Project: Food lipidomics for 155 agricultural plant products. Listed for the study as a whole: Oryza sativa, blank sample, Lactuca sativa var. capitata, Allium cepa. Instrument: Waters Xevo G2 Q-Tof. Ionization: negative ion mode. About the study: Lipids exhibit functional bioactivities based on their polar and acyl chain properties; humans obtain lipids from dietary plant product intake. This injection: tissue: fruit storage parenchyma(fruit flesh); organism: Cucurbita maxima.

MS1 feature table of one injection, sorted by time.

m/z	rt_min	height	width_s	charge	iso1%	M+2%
974.588	3.06	6.9e2	2	-	-	-
967.564	3.06	6.6e2	4	-	-	-
981.559	3.06	5.8e2	1	-	-	-
927.572	3.06	4.2e2	2	-	-	-
697.470	3.06	3.5e2	3	-	-	-
797.507	3.06	3.4e2	4	-	-	-
142.882	3.06	3.3e2	9	-	-	-
1203.646	3.06	2.3e2	2	-	-	-
966.567	3.06	4.6e2	6	-	-	-
1027.557	3.06	3.5e2	2	-	-	-
849.535	3.06	3.0e2	1	-	-	-
1021.618	3.07	3.4e2	3	-	-	-
978.586	3.07	3.3e2	3	-	-	-
808.534	3.07	2.5e2	2	-	-	-
867.527	3.07	2.4e2	2	-	-	-
485.292	3.07	2.4e2	3	-	-	-
916.548	3.07	7.6e2	2	-	-	-
1008.580	3.07	6.7e2	4	-	-	-
782.499	3.07	6.0e2	1	-	-	-
947.579	3.07	5.8e2	3	-	-	-
1016.579	3.07	3.7e2	8	-	-	-
845.503	3.08	4.9e2	2	-	-	-
1035.594	3.08	4.1e2	6	-	-	-
763.506	3.08	4.0e2	2	-	-	-
1052.525	3.08	3.5e2	1	-	-	-
773.517	3.08	2.7e2	7	-	-	-
672.460	3.08	2.6e2	3	-	-	-
1054.562	3.08	4.8e2	3	-	-	-
1109.631	3.08	3.8e2	3	-	-	-
851.533	3.08	2.7e2	3	-	-	-
917.552	3.09	4.9e2	2	-	-	-
694.455	3.09	2.6e2	4	-	-	-
669.458	3.10	7.2e2	4	-	-	-
772.518	3.10	5.9e2	4	-	-	-
691.439	3.10	5.5e2	3	1	49	-
758.499	3.10	5.2e2	4	-	-	-
1004.622	3.10	4.9e2	4	-	-	-
106.041	3.10	2.4e2	2	-	-	-
933.584	3.10	2.3e2	3	-	-	-
1135.668	3.10	7.5e2	5	1	70	47
892.551	3.10	3.6e2	6	-	-	-
867.540	3.10	3.3e2	1	-	-	-
1070.622	3.10	2.5e2	5	-	-	-
845.491	3.11	7.4e2	3	-	-	-
1181.680	3.11	4.0e2	3	-	-	-
914.547	3.11	3.9e2	5	-	-	-
775.515	3.11	2.7e2	3	-	-	-
1045.625	3.11	2.2e2	6	-	-	-
825.497	3.13	4.6e2	3	-	-	-
836.525	3.14	6.2e2	3	-	-	-
830.523	3.14	5.9e2	5	-	-	-
889.505	3.14	5.8e2	5	-	-	-
1165.686	3.14	4.6e2	4	1	75	-
670.451	3.14	4.3e2	7	-	-	-
726.476	3.14	5.3e2	2	-	-	-
877.559	3.14	4.5e2	4	-	-	-
836.540	3.15	4.7e2	4	-	-	-
771.499	3.15	4.5e2	2	-	-	-
784.502	3.15	3.6e2	4	-	-	-
780.508	3.15	3.2e2	2	-	-	-
779.514	3.16	5.6e2	6	-	-	-
865.531	3.16	2.2e2	3	-	-	-
793.543	3.17	5.5e2	3	-	-	-
890.517	3.17	4.1e2	3	-	-	-
911.554	3.17	3.9e2	4	-	-	-
990.570	3.17	3.3e2	5	-	-	-
873.538	3.17	2.5e2	2	-	-	-
1041.616	3.17	2.5e2	2	-	-	-
852.515	3.17	6.7e2	5	-	-	-
834.522	3.17	5.7e2	1	-	-	-
515.322	3.17	2.8e2	1	-	-	-
909.563	3.18	5.8e2	4	-	-	-
849.530	3.18	5.2e2	2	-	-	-
771.515	3.18	4.5e2	1	-	-	-
123.055	3.18	3.0e2	3	-	-	-
770.502	3.18	6.7e2	3	-	-	-
195.813	3.18	6.0e2	6	-	-	-
144.883	3.18	3.5e2	3	-	-	-
182.838	3.18	2.4e2	2	-	-	-
862.548	3.18	2.4e2	2	-	-	-
752.493	3.18	6.2e2	3	-	-	-
989.562	3.18	4.4e2	2	-	-	-
692.425	3.18	2.6e2	2	-	-	-
811.557	3.18	2.5e2	3	-	-	-
1042.608	3.18	2.2e2	4	-	-	-
755.512	3.19	7.2e2	6	-	-	-
814.531	3.19	4.2e2	6	-	-	-
874.551	3.19	4.1e2	4	-	-	-
1165.669	3.19	4.5e2	3	-	-	-
670.461	3.20	3.9e2	11	-	-	-
1015.626	3.20	3.2e2	1	-	-	-
599.387	3.20	2.4e2	3	-	-	-
633.437	3.20	3.4e2	3	-	-	-
1153.633	3.20	3.1e2	2	-	-	-
195.810	3.21	7.2e2	9	-	-	-
967.576	3.21	6.4e2	4	-	-	-
199.803	3.21	5.0e2	5	-	-	-
624.415	3.21	2.6e2	1	-	-	-
890.550	3.21	5.7e2	3	-	-	-
597.403	3.21	5.1e2	1	-	-	-
1020.629	3.21	4.8e2	2	-	-	-
219.843	3.21	3.5e2	1	-	-	-
861.571	3.21	3.1e2	2	-	-	-
983.586	3.22	6.9e2	2	-	-	-
984.573	3.22	4.4e2	4	1	63	-
919.585	3.22	2.5e2	2	-	-	-
874.544	3.22	2.3e2	3	-	-	-
799.540	3.22	2.2e2	3	-	-	-
637.423	3.22	3.1e2	3	-	-	-
876.543	3.22	2.6e2	1	-	-	-
891.555	3.22	2.4e2	2	-	-	-
934.572	3.23	7.7e2	2	-	-	-
1019.611	3.23	7.2e2	5	-	-	-
894.549	3.23	5.7e2	9	-	-	-
691.442	3.23	4.8e2	4	-	-	-
726.469	3.23	3.9e2	3	-	-	-
970.582	3.23	3.0e2	4	-	-	-
761.513	3.23	2.6e2	2	-	-	-
634.453	3.23	2.2e2	3	-	-	-
142.881	3.24	3.1e2	5	-	-	-
636.411	3.24	4.8e2	3	-	-	-
1009.603	3.24	4.8e2	4	-	-	-
996.620	3.24	2.4e2	6	-	-	-
893.543	3.25	6.3e2	5	-	-	-
967.587	3.25	6.0e2	3	-	-	-
1308.722	3.25	3.5e2	3	-	-	-
658.445	3.25	2.5e2	3	-	-	-
819.508	3.26	6.2e2	3	-	-	-
1296.657	3.26	5.7e2	4	1	62	-
293.211	3.26	4.6e2	3	-	-	-
768.528	3.26	2.2e2	6	-	-	-
169.875	3.27	2.9e2	6	-	-	-
1012.576	3.27	2.5e2	3	-	-	-
515.328	3.28	5.6e2	2	-	-	-
795.559	3.28	4.8e2	4	-	-	-
784.540	3.28	3.2e2	5	-	-	-
767.545	3.29	3.6e2	4	-	-	-
918.580	3.29	3.5e2	3	1	86	-
1043.633	3.29	2.2e2	2	-	-	-
199.807	3.30	6.9e2	7	-	-	-
803.511	3.30	6.0e2	5	-	-	-
976.603	3.31	6.2e2	4	-	-	-
670.449	3.31	2.8e2	6	-	-	-
805.524	3.31	2.4e2	4	-	-	-
877.575	3.32	5.9e2	6	1	79	59
847.523	3.32	5.7e2	7	-	-	-
322.714	3.32	3.7e2	3	-	-	-
902.587	3.32	3.6e2	5	-	-	-
883.568	3.32	3.5e2	4	-	-	-
127.051	3.32	2.3e2	7	-	-	-
792.540	3.33	7.2e2	7	-	-	-
955.607	3.33	5.4e2	4	-	-	-
517.344	3.33	2.5e2	5	-	-	-
808.526	3.33	2.2e2	8	-	-	-
672.467	3.37	3.5e2	6	-	-	-
973.607	3.39	3.6e2	4	-	-	-
195.812	3.41	5.1e2	5	-	-	-
889.510	3.41	5.0e2	6	-	-	-
895.537	3.41	2.9e2	4	-	-	-
670.463	3.42	4.0e2	4	-	-	-
867.535	3.42	3.2e2	4	-	-	-
136.050	3.42	2.7e2	3	-	-	-
836.552	3.42	2.7e2	7	-	-	-
763.525	3.42	2.6e2	4	-	-	-
821.519	3.42	6.8e2	5	-	-	-
870.557	3.42	4.3e2	4	-	-	-
144.883	3.42	4.1e2	10	-	-	-
818.573	3.43	5.1e2	4	-	-	-
1005.623	3.43	4.2e2	3	-	-	-
1326.716	3.43	2.8e2	3	-	-	-
1301.668	3.43	2.4e2	3	-	-	-
106.042	3.43	2.4e2	3	-	-	-
1360.657	3.44	6.4e2	3	-	-	-
1324.690	3.44	6.4e2	3	-	-	-
1375.686	3.44	3.9e2	3	-	-	-
1316.617	3.44	2.3e2	3	-	-	-
1073.613	3.45	4.5e2	3	-	-	-
1345.718	3.45	3.7e2	3	-	-	-
286.754	3.45	3.1e2	3	-	-	-
822.533	3.45	3.0e2	3	-	-	-
910.569	3.45	2.9e2	2	-	-	-
692.448	3.45	2.7e2	4	-	-	-
671.469	3.46	6.8e2	9	1	32	-
893.529	3.46	5.8e2	7	1	64	-
862.590	3.46	4.7e2	3	-	-	-
768.490	3.46	2.3e2	5	-	-	-
769.551	3.47	5.9e2	5	-	-	-
1119.631	3.47	4.0e2	3	-	-	-
895.573	3.47	2.5e2	7	-	-	-
803.523	3.47	2.2e2	8	-	-	-
793.553	3.47	7.7e2	7	-	-	-
909.523	3.47	7.4e2	3	-	-	-
863.590	3.47	4.5e2	6	-	-	-
807.527	3.47	3.6e2	4	-	-	-
813.537	3.48	7.5e2	6	-	-	-
1033.543	3.48	5.2e2	4	-	-	-
1020.611	3.48	2.7e2	9	-	-	-
195.811	3.49	5.1e2	3	-	-	-
883.505	3.49	4.3e2	9	-	-	-
485.290	3.49	2.5e2	6	-	-	-
